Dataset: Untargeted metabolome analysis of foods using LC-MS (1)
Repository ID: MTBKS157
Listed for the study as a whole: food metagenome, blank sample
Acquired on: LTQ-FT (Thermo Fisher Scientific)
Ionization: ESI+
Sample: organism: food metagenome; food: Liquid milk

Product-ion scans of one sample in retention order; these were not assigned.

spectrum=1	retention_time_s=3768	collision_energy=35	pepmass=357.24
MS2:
(339.210 100%)
(321.386 7%)
(315.952 3%)
(311.108 3%)
(263.267 2%)
(340.061 2%)
(245.199 2%)
(209.029 1%)
(213.097 1%)
(241.106 1%)
(283.078 1%)
(227.139 1%)
(325.991 1%)
(149.088 1%)
$$$$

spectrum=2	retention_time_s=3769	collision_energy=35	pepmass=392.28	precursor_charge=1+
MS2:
(149.195 100%)
(374.350 39%)
(280.021 26%)
(343.301 25%)
(150.160 24%)
(279.082 23%)
(320.183 23%)
(151.048 21%)
(261.829 20%)
(375.129 20%)
(167.075 19%)
(318.344 19%)
(168.078 18%)
(351.200 17%)
$$$$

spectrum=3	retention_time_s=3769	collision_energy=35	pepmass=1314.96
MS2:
(1217.336 100%)
(1295.762 80%)
(1286.802 45%)
(1280.322 45%)
(1243.676 33%)
(1094.976 29%)
(1281.141 13%)
(921.505 10%)
(551.061 9%)
(1151.610 8%)
(1097.467 7%)
(510.092 4%)
$$$$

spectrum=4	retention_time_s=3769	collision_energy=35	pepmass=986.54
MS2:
(970.262 100%)
(755.066 97%)
(965.696 55%)
(847.994 47%)
(966.787 44%)
(725.291 44%)
(731.550 31%)
(562.320 26%)
(743.248 26%)
(892.496 21%)
(781.680 19%)
(792.904 18%)
(941.410 15%)
(968.190 12%)
$$$$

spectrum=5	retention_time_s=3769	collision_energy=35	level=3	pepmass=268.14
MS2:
(212.069 100%)
(252.181 8%)
(184.067 2%)
(183.302 1%)
(165.908 1%)
$$$$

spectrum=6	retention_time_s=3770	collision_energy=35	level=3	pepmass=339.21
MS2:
(321.349 100%)
(303.190 20%)
(195.033 7%)
(147.326 5%)
(174.979 5%)
(243.313 3%)
(160.991 3%)
$$$$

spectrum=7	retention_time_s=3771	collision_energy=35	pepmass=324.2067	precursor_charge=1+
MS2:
(268.153 100%)
(212.031 3%)
$$$$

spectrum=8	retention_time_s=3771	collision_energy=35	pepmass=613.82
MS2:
(595.223 100%)
(526.280 59%)
(574.849 35%)
(323.078 34%)
(381.468 33%)
(399.679 31%)
(597.481 29%)
(437.279 28%)
(385.264 28%)
(398.928 21%)
(532.360 16%)
(255.224 13%)
(420.934 12%)
$$$$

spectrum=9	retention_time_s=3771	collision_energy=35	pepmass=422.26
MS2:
(386.732 100%)
(369.171 85%)
(404.380 85%)
(337.144 77%)
(355.227 40%)
(373.461 35%)
(408.412 32%)
(297.353 26%)
(196.967 26%)
(265.242 24%)
(320.353 22%)
(390.805 21%)
(130.846 20%)
(292.987 19%)
$$$$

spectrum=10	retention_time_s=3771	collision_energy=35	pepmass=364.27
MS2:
(305.327 100%)
(320.806 33%)
(314.946 20%)
(297.207 18%)
(121.108 16%)
(169.021 14%)
(202.984 11%)
(333.214 8%)
$$$$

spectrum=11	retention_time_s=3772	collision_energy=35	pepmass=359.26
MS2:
(341.306 100%)
(342.121 19%)
(292.316 17%)
(317.813 16%)
(192.798 7%)
(305.091 7%)
(158.910 6%)
(247.258 6%)
(254.225 6%)
(323.313 5%)
(227.219 4%)
(187.233 2%)
$$$$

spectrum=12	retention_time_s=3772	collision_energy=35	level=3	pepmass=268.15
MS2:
(212.125 100%)
(252.095 10%)
(184.230 2%)
$$$$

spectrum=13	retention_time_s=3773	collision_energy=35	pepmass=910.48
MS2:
(769.530 100%)
(897.058 38%)
(770.195 33%)
(748.692 24%)
(743.264 10%)
(595.071 8%)
(366.700 6%)
(646.376 6%)
$$$$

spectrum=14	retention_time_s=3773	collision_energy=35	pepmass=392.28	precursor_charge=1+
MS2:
(280.097 100%)
(149.039 61%)
(166.945 48%)
(342.866 34%)
(279.075 30%)
(260.988 28%)
(150.031 25%)
(261.771 18%)
(333.034 16%)
(113.107 16%)
(360.759 16%)
(209.060 16%)
(336.109 15%)
(375.068 15%)
$$$$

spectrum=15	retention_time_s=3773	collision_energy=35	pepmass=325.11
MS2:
(268.139 100%)
(269.206 79%)
(307.202 18%)
(288.919 10%)
(212.152 2%)
(310.322 2%)
(271.021 2%)
(278.945 2%)
(225.216 2%)
(247.256 2%)
(181.133 1%)
(144.861 1%)
(209.200 1%)
(210.876 1%)
$$$$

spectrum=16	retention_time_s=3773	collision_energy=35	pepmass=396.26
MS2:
(322.045 100%)
(378.252 88%)
(350.376 80%)
(169.123 65%)
(154.875 56%)
(279.866 49%)
(171.201 38%)
(299.962 34%)
(379.209 31%)
$$$$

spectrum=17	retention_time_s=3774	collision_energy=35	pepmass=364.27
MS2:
(346.360 100%)
(305.110 87%)
(347.251 35%)
(203.122 19%)
(328.250 16%)
(151.947 9%)
(329.285 8%)
(333.067 8%)
(161.051 7%)
(315.259 6%)
(241.134 6%)
(323.098 6%)
(141.035 6%)
(112.996 6%)
$$$$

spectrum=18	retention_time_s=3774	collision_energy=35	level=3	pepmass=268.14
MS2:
(212.119 100%)
(252.066 3%)
$$$$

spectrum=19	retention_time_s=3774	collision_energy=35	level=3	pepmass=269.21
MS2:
(213.062 100%)
(212.083 23%)
(253.281 10%)
(185.123 3%)
$$$$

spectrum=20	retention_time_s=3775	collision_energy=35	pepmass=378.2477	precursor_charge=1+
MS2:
(342.944 100%)
(361.115 64%)
(360.001 58%)
(329.101 37%)
(139.070 26%)
(341.250 26%)
(288.916 21%)
(147.156 19%)
(183.170 16%)
(126.937 16%)
(163.040 15%)
(190.917 15%)
(131.154 14%)
(181.218 12%)
$$$$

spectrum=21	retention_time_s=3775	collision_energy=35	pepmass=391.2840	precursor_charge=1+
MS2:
(148.967 100%)
(280.064 81%)
(166.964 45%)
(184.981 42%)
(306.241 28%)
(251.722 23%)
(137.030 21%)
(178.961 12%)
$$$$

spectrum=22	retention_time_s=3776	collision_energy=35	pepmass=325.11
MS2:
(269.309 100%)
(307.259 29%)
(289.028 13%)
(271.036 7%)
(258.967 5%)
(255.141 5%)
(209.053 3%)
(282.285 3%)
(207.233 2%)
(212.895 2%)
(263.258 2%)
(278.318 2%)
(212.089 2%)
(144.909 1%)
$$$$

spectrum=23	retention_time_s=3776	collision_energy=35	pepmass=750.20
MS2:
(731.419 100%)
(735.975 41%)
(238.060 34%)
(607.140 22%)
$$$$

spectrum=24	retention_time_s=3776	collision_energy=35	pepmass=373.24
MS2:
(355.292 100%)
(281.339 18%)
(279.292 14%)
(264.904 13%)
(269.868 12%)
(331.985 8%)
(356.067 8%)
(313.901 7%)
(310.099 6%)
(352.327 6%)
(229.277 5%)
(263.188 5%)
(309.248 5%)
(159.003 4%)
$$$$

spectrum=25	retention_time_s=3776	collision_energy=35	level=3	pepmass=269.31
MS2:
(213.137 100%)
(212.228 36%)
(253.219 16%)
(241.083 3%)
(185.110 2%)
$$$$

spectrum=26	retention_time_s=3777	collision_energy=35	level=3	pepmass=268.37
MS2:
(212.120 100%)
(213.080 33%)
(252.261 10%)
(183.967 2%)
$$$$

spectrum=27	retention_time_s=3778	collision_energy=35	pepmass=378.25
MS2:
(360.712 100%)
(343.121 88%)
(361.339 65%)
(325.372 54%)
(311.122 41%)
(221.163 40%)
(217.043 36%)
(136.975 26%)
(139.066 26%)
(141.133 26%)
(375.968 25%)
(157.102 24%)
(121.005 22%)
(124.879 20%)
$$$$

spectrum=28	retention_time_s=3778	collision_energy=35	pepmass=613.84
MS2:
(553.014 100%)
(555.951 97%)
(578.409 82%)
(511.071 75%)
(354.031 71%)
(572.399 66%)
(381.412 64%)
(566.990 49%)
(559.656 33%)
(243.160 29%)
$$$$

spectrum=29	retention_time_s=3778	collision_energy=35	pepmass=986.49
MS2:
(919.374 100%)
(969.670 85%)
(941.214 79%)
(958.954 46%)
(826.422 43%)
(965.807 39%)
(964.608 39%)
(726.062 33%)
(625.150 30%)
(884.094 28%)
(792.122 27%)
(868.513 23%)
(737.573 22%)
(971.588 20%)
$$$$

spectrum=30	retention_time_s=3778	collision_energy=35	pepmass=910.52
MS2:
(838.298 100%)
(898.233 81%)
(748.515 63%)
(684.775 47%)
(873.522 45%)
(839.310 44%)
(847.457 35%)
(809.653 18%)
(673.606 13%)
(752.949 11%)
(892.269 10%)
(871.714 8%)
(771.887 6%)
$$$$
